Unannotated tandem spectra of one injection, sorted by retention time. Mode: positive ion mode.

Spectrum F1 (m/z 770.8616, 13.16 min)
BEGIN PEAKS
90.9761   2
158.9640   8
200.9503   3
226.9510   100
227.9590   3
294.9399   6
362.9261   37
363.9296   3
430.9140   22
431.9196   2
498.8992   8
566.8907   2
END PEAKS

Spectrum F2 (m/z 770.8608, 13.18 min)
BEGIN PEAKS
90.9762   4
158.9635   12
200.9507   3
226.9515   100
227.9543   4
294.9384   8
362.9255   45
430.9132   28
498.8972   4
566.8846   3
END PEAKS

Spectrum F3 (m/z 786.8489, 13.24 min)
BEGIN PEAKS
90.9769   10
123.0396   7
158.9642   32
174.9543   13
200.9539   16
226.9514   100
306.8967   13
307.8972   6
308.8881   14
310.9278   25
336.9254   13
362.9222   9
378.9131   48
404.9140   9
442.8635   8
444.8919   5
446.9090   9
447.9052   8
514.8898   7
608.8807   7
END PEAKS

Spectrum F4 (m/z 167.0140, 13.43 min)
BEGIN PEAKS
55.9368   5
72.9381   18
84.9594   100
102.9689   10
130.9655   7
END PEAKS

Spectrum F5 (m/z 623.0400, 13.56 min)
BEGIN PEAKS
269.9361   5
331.9524   8
351.9571   7
353.9541   4
393.9713   17
413.9750   13
415.9688   14
455.9883   17
457.9852   6
475.9922   18
477.9891   42
478.9910   7
540.0071   100
541.0138   10
558.0186   30
623.0310   92
END PEAKS

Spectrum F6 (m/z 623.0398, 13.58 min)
BEGIN PEAKS
269.9365   5
289.9454   4
331.9555   9
351.9571   4
393.9734   23
395.9746   4
413.9754   9
414.9640   4
415.9739   10
455.9877   19
457.9804   6
475.9957   22
477.9893   34
478.9901   5
540.0063   95
541.0107   10
558.0173   30
623.0317   100
END PEAKS

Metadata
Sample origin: Homo sapiens
Instrument: maXis
This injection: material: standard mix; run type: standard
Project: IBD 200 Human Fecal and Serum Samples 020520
